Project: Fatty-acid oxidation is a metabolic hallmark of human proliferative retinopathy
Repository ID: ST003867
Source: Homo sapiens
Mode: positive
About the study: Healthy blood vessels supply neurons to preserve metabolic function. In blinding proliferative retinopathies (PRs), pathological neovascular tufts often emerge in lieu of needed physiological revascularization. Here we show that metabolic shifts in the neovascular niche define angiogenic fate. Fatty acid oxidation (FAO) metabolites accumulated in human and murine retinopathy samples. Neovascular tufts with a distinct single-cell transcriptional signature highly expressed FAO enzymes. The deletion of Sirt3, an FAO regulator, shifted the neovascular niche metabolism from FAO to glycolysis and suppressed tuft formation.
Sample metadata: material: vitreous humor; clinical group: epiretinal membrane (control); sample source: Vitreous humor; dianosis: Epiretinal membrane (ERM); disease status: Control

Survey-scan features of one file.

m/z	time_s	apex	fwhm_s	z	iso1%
135.117	146	2.5e5	4	-	-
296.258	146	2.5e5	3	-	-
81.070	146	2.4e5	4	-	-
363.310	146	2.3e5	2	-	-
380.337	146	2.2e5	3	-	-
352.321	146	2.1e5	3	-	-
268.227	146	1.9e5	2	-	-
156.138	146	1.8e5	3	-	-
173.081	146	1.8e5	6	-	-
239.200	146	1.7e5	3	-	-
83.085	146	1.7e5	3	-	-
243.123	146	1.6e5	6	-	-
155.047	146	1.4e5	2	-	-
266.152	146	1.4e5	3	-	-
111.117	146	1.4e5	4	-	-
225.112	146	1.4e5	9	-	-
213.112	146	1.3e5	5	-	-
426.358	146	1.3e5	2	-	-
231.122	146	1.3e5	3	-	-
165.164	146	1.3e5	3	-	-
510.436	146	1.2e5	2	-	-
241.143	146	1.2e5	4	-	-
343.259	146	1.2e5	3	-	-
203.179	146	1.2e5	3	-	-
221.190	146	1.1e5	3	-	-
263.237	146	1.0e5	4	-	-
105.070	146	9.7e4	4	-	-
93.070	146	9.4e4	4	-	-
113.096	146	8.6e4	4	-	-
207.102	146	8.4e4	9	-	-
186.185	146	8.3e4	6	-	-
210.185	146	8.3e4	3	-	-
283.154	146	8.2e4	6	-	-
235.133	146	8.1e4	4	-	-
116.053	146	7.6e4	21	-	-
300.290	147	1.3e6	3	1	20
328.321	147	1.0e6	3	1	23
123.080	147	9.7e5	4	-	-
214.180	147	7.4e5	3	1	12
254.211	147	6.1e5	3	-	-
242.211	147	5.1e5	2	-	-
372.347	147	5.1e5	3	-	-
208.170	147	4.9e5	3	-	-
253.162	147	4.7e5	3	-	-
115.075	147	4.3e5	5	-	-
273.254	147	4.1e5	2	-	-
229.180	147	4.1e5	2	-	-
475.297	147	3.8e5	3	1	39
233.190	147	3.6e5	2	-	-
125.096	147	3.0e5	24	-	-
354.337	147	3.0e5	3	1	28
133.101	147	2.9e5	3	-	-
240.196	147	2.8e5	2	-	-
438.379	147	2.8e5	4	1	24
147.117	147	2.6e5	4	-	-
129.091	147	2.5e5	3	-	-
452.395	147	2.4e5	6	1	27
185.031	147	2.4e5	5	-	-
123.117	147	2.2e5	6	-	-
321.264	147	2.1e5	2	-	-
169.122	147	2.0e5	4	-	-
250.178	147	1.9e5	3	-	-
149.132	147	1.9e5	3	-	-
97.101	147	1.9e5	3	-	-
229.193	147	1.8e5	2	-	-
258.206	147	1.8e5	3	-	-
294.243	147	1.7e5	2	-	-
179.143	147	1.7e5	4	-	-
267.159	147	1.5e5	4	-	-
191.143	147	1.4e5	8	-	-
207.138	147	1.3e5	4	-	-
568.478	147	1.3e5	2	-	-
161.132	147	1.3e5	4	-	-
203.139	147	1.3e5	2	-	-
338.290	147	1.3e5	2	-	-
182.962	147	1.2e5	72	-	-
181.159	147	1.2e5	3	-	-
170.096	147	1.2e5	146	-	-
295.227	147	1.1e5	5	-	-
173.132	147	9.5e4	4	-	-
293.211	147	8.8e4	4	-	-
237.185	147	8.3e4	4	-	-
341.970	147	7.7e4	11	-	-
371.197	147	7.5e4	6	-	-
182.154	147	7.5e4	6	-	-
144.138	147	8.8e5	3	-	-
251.146	147	5.0e5	4	1	17
180.175	147	2.9e5	3	-	-
195.138	147	2.0e5	6	-	-
227.164	147	1.9e5	4	-	-
289.248	147	1.7e5	2	-	-
197.154	147	1.4e5	5	-	-
163.148	147	1.3e5	4	-	-
116.107	147	1.3e5	23	-	-
188.067	147	1.3e5	4	-	-
466.410	147	1.2e5	4	-	-
359.254	147	1.0e5	3	-	-
245.175	147	9.8e4	2	-	-
200.164	148	1.3e6	3	1	10
183.138	148	2.6e5	4	-	-
165.127	148	1.7e5	4	-	-
272.258	148	1.2e5	3	-	-
237.131	148	1.0e5	3	-	-
231.072	148	1.0e5	4	-	-
200.972	148	7.7e4	18	-	-
73.065	148	7.9e5	6	-	-
123.080	148	5.6e5	6	-	-
230.175	148	4.2e5	4	-	-
203.091	148	1.6e5	8	-	-
412.109	148	9.2e4	14	-	-
191.128	148	8.5e4	4	-	-
343.188	149	1.1e6	3	1	13
207.159	149	9.6e5	6	1	11
218.154	149	4.6e5	3	1	14
131.107	149	2.9e5	5	-	-
387.274	149	1.2e5	5	-	-
394.098	149	1.1e5	14	-	-
210.149	149	8.5e4	26	-	-
194.154	149	7.8e4	4	-	-
184.170	149	7.7e4	5	-	-
149.117	149	8.3e4	6	-	-
244.227	150	1.3e5	4	-	-
216.159	151	1.3e5	6	-	-
198.149	152	1.0e6	5	1	10
135.102	152	3.1e5	59	-	-
242.175	152	1.8e5	5	-	-
214.084	152	8.0e4	7	-	-
424.363	153	1.9e5	9	-	-
204.138	153	8.9e4	5	-	-
220.133	153	7.3e4	5	-	-
85.076	154	4.4e5	2	-	-
102.091	154	3.5e5	7	-	-
81.045	154	1.6e5	3	-	-
127.112	154	1.4e5	17	-	-
290.123	154	8.3e4	19	-	-
316.158	155	7.8e4	9	-	-
137.096	155	4.7e5	9	1	10
173.117	155	3.9e5	8	-	-
210.061	155	2.8e5	22	-	-
410.348	155	2.7e5	9	-	-
558.094	155	1.1e5	17	-	-
71.049	155	8.1e4	10	-	-
389.033	156	1.4e5	19	-	-
184.133	156	2.6e5	9	1	11
163.042	156	1.5e5	9	-	-
171.102	156	9.1e4	57	-	-
72.044	156	8.3e4	33	-	-
184.047	157	8.2e5	57	-	-
181.053	157	3.2e5	10	-	-
348.056	157	3.2e5	16	-	-
85.076	157	3.0e5	2	-	-
383.093	157	2.0e5	17	-	-
99.055	157	8.1e4	11	-	-
379.305	157	8.1e4	10	-	-
174.040	158	4.3e5	23	-	-
502.374	158	2.6e5	10	-	-
330.046	158	2.0e5	16	-	-
89.071	158	1.2e5	19	-	-
382.316	158	1.0e5	12	-	-
396.332	158	2.5e5	10	-	-
180.065	158	1.2e5	10	-	-
288.038	158	7.4e4	27	-	-
240.159	159	8.6e4	14	-	-
186.149	160	1.9e5	17	-	-
167.020	160	9.5e4	19	-	-
288.253	160	2.1e5	8	1	21
105.034	160	1.2e5	13	-	-
540.083	161	2.0e5	13	-	-
398.093	161	1.2e5	4	-	-
158.118	162	1.4e5	45	-	-
542.099	162	8.1e4	10	-	-
216.196	162	1.6e5	8	-	-
121.028	162	1.3e5	13	-	-
388.049	162	9.3e4	15	-	-
192.050	163	6.7e5	23	-	-
242.126	163	1.7e5	10	-	-
316.285	163	1.2e5	12	-	-
273.169	164	6.8e5	9	1	13
142.123	164	4.5e5	12	-	-
123.080	164	2.7e5	4	-	-
152.107	164	2.4e5	10	-	-
298.274	164	2.2e5	7	1	18
245.174	164	1.9e5	8	-	-
124.112	164	1.8e5	10	-	-
144.102	164	9.7e4	17	-	-
352.059	164	9.5e4	8	-	-
333.045	164	8.1e4	10	-	-
214.084	164	7.9e4	16	-	-
373.038	164	6.1e5	7	-	-
299.149	164	4.1e5	14	1	17
188.128	164	3.2e5	11	1	11
396.114	164	1.9e5	8	1	16
308.010	164	7.5e4	14	-	-
107.086	165	2.9e5	15	-	-
199.168	165	2.0e5	9	-	-
365.106	165	9.3e4	12	-	-
95.013	165	1.1e6	11	-	-
129.018	165	7.4e5	12	1	5
351.056	165	7.3e5	9	-	-
165.076	165	6.2e5	14	-	-
389.012	165	8.5e4	7	-	-
344.207	165	7.9e4	12	-	-
269.157	165	7.4e4	19	-	-
113.023	166	2.5e5	12	-	-
147.065	166	1.5e5	16	-	-
142.022	166	1.3e5	9	-	-
374.041	166	8.2e4	6	-	-
251.185	166	1.7e5	15	-	-
214.085	166	8.4e4	16	-	-
129.055	167	2.7e5	16	-	-
410.039	167	1.3e5	14	-	-
178.043	167	2.3e5	10	-	-
85.028	167	2.3e5	14	-	-
111.008	167	8.8e4	9	-	-
247.144	167	7.4e4	9	-	-
237.006	168	8.5e5	13	-	-
314.983	168	1.4e5	14	-	-
213.160	168	9.6e4	21	-	-
255.017	168	3.6e5	13	1	9
179.128	169	9.4e4	14	-	-
266.102	169	9.8e4	18	-	-
245.129	170	2.1e5	11	-	-
496.421	170	1.3e5	19	1	35
125.071	170	1.6e5	11	-	-
482.405	170	1.6e5	24	-	-
225.169	170	8.7e4	14	-	-
123.079	171	5.6e5	6	-	-
82.053	171	5.1e5	6	-	-
347.954	171	7.8e4	14	-	-
193.144	171	2.6e5	15	-	-
214.095	171	9.6e4	26	-	-
153.041	172	6.7e5	15	1	6
117.091	173	1.8e5	17	-	-
156.102	173	1.6e5	15	-	-
214.084	173	9.2e4	14	-	-
245.095	173	7.6e4	14	-	-
127.039	174	9.0e4	21	-	-
85.076	175	4.8e5	3	-	-
110.071	175	1.5e5	8	-	-
277.155	176	1.0e5	15	-	-
415.317	177	9.2e4	12	-	-
454.374	178	2.3e5	18	-	-
127.050	178	9.3e5	20	-	-
259.093	178	1.9e5	20	-	-
271.173	178	7.6e4	15	-	-
190.126	178	7.5e4	12	-	-
85.076	179	3.7e5	2	-	-
468.390	179	1.6e5	18	-	-
263.003	179	1.4e5	11	-	-
298.040	179	1.0e5	13	-	-
181.097	179	8.8e4	16	-	-
196.085	180	1.2e5	12	-	-
199.063	180	1.1e5	17	-	-
353.215	181	8.1e4	17	-	-
384.077	181	1.2e6	2	-	-
144.982	181	3.8e5	3	-	-
85.076	181	3.6e5	2	-	-
181.053	181	2.5e5	17	-	-
348.056	181	1.7e5	3	-	-
146.980	181	1.3e5	8	-	-
440.358	182	2.4e5	19	1	25
142.086	183	9.6e4	19	-	-
355.332	183	8.2e4	16	-	-
186.112	183	7.8e4	17	-	-
197.128	185	3.9e5	14	1	13
123.080	185	1.5e5	4	-	-
165.112	185	1.2e5	17	-	-
341.997	185	1.2e5	6	-	-
419.975	185	8.6e4	4	-	-
546.400	186	2.0e5	17	1	39
426.343	186	9.9e4	18	-	-
85.076	186	4.3e5	3	-	-
275.057	186	2.5e5	7	-	-
277.118	186	1.9e5	17	-	-
234.097	186	7.7e4	20	-	-
211.144	187	6.2e5	17	1	13
191.055	188	1.9e5	9	-	-
200.092	188	2.2e5	19	-	-
173.044	188	1.7e5	11	-	-
143.034	188	1.5e5	9	-	-
114.032	188	8.3e4	14	-	-
366.067	189	5.3e5	3	-	-
245.077	190	5.8e5	20	-	-
120.011	190	3.9e5	40	-	-
214.084	190	9.7e4	54	-	-
220.112	190	9.0e4	6	-	-
113.032	190	8.3e4	3	-	-
114.038	190	4.3e5	20	-	-
327.301	190	1.8e5	17	-	-
265.055	190	9.2e4	14	-	-
152.005	191	1.7e5	37	-	-
260.193	192	9.4e4	12	-	-
282.082	193	5.8e5	15	1	12
216.147	193	1.3e5	16	-	-
195.032	193	8.9e4	41	-	-
215.089	193	7.6e4	23	-	-
259.189	193	6.0e5	14	-	-
130.050	193	1.8e5	19	-	-
137.046	194	1.3e6	7	-	-
194.048	194	2.6e5	16	-	-
194.102	194	2.2e5	16	-	-
166.053	194	7.9e4	18	-	-
154.061	194	7.4e4	20	-	-
220.122	195	9.4e4	7	-	-
366.067	195	1.2e6	2	-	-
384.077	195	3.0e5	2	-	-
128.071	195	1.8e5	18	-	-
245.129	195	1.5e5	15	-	-
81.045	195	1.5e5	3	-	-
82.053	196	3.7e5	2	-	-
192.032	196	3.5e5	36	-	-
85.076	196	3.4e5	2	-	-
115.039	196	1.6e5	21	-	-
184.097	197	2.2e5	14	-	-
246.114	197	8.6e4	10	-	-
88.039	198	2.5e5	17	-	-
90.055	198	1.6e5	13	-	-
128.131	198	9.2e4	14	-	-
202.107	198	7.0e5	13	-	-
85.076	198	3.6e5	3	-	-
318.136	198	2.2e5	10	-	-
299.269	199	4.2e5	20	1	21
130.086	199	1.9e5	23	-	-
220.113	199	1.2e5	4	-	-
153.041	200	1.1e6	21	-	-
366.067	200	1.8e5	3	-	-
112.018	200	1.6e5	28	-	-
220.113	200	8.5e4	3	-	-
224.026	200	8.1e4	24	-	-
111.020	201	3.6e5	44	-	-
85.076	201	3.3e5	3	-	-
182.069	201	1.6e5	14	-	-
224.030	202	8.7e4	34	-	-
181.076	202	8.8e4	3	-	-
261.160	203	9.8e5	16	-	-
285.083	203	5.0e5	22	-	-
123.080	203	1.1e5	2	-	-
366.067	204	2.8e5	2	-	-
140.996	204	1.3e5	41	-	-
262.163	205	1.5e5	16	-	-
150.068	206	6.5e5	134	-	-
174.137	206	1.9e5	17	-	-
182.081	206	7.5e4	22	-	-
167.056	206	4.2e5	15	1	5
295.048	206	3.2e5	36	-	-
142.025	206	2.5e5	66	-	-
152.065	206	2.2e5	130	-	-
540.447	206	1.2e5	25	1	33
99.512	206	9.8e4	34	-	-
141.983	207	8.0e4	42	-	-
186.981	209	1.6e5	42	-	-
269.088	209	7.1e5	20	1	11
238.107	209	1.7e5	15	1	18
144.066	209	1.7e5	13	-	-
192.102	209	9.3e4	14	-	-
184.986	210	3.9e5	50	-	-
153.003	211	8.8e4	5	-	-
116.054	211	7.7e4	4	-	-
366.067	211	9.6e5	3	-	-
208.064	212	1.7e5	13	-	-
265.108	212	1.4e5	11	-	-
266.104	213	5.6e5	12	1	9
272.060	213	1.2e5	12	-	-
366.067	214	8.1e5	3	-	-
139.988	214	2.2e5	51	-	-
512.416	214	1.4e5	24	1	29
231.067	214	7.9e4	10	-	-
254.102	214	1.6e5	14	-	-
156.102	214	1.1e5	18	-	-
153.003	214	8.0e4	7	-	-
146.081	215	1.6e5	16	-	-
142.086	215	1.4e5	10	-	-
143.959	215	1.1e5	39	-	-
116.045	215	1.6e5	17	-	-
536.166	215	1.2e5	144	-	-
123.080	215	1.2e5	2	-	-
345.110	215	1.1e5	16	-	-
86.060	216	4.8e5	16	-	-
159.051	216	2.1e5	18	-	-
399.022	216	1.2e5	23	-	-
341.305	216	1.1e5	91	-	-
174.973	216	7.9e4	42	-	-
74.060	216	8.7e5	13	1	3
498.400	219	1.9e5	20	-	-
484.385	219	2.6e5	18	1	27
123.080	219	1.0e5	4	-	-
323.150	220	8.9e4	13	-	-
123.080	221	1.2e5	3	-	-
279.170	221	8.1e4	13	-	-
200.988	221	4.2e5	64	-	-
301.004	221	3.8e5	60	-	-
172.097	221	2.0e5	16	-	-
590.426	221	1.8e5	15	-	-
157.061	221	1.7e5	18	-	-
228.983	221	1.5e5	54	-	-
229.082	222	4.0e5	18	1	12
324.146	222	3.2e5	13	-	-
197.129	222	2.1e5	13	-	-
105.037	222	1.2e5	11	-	-
133.050	223	3.6e5	18	-	-
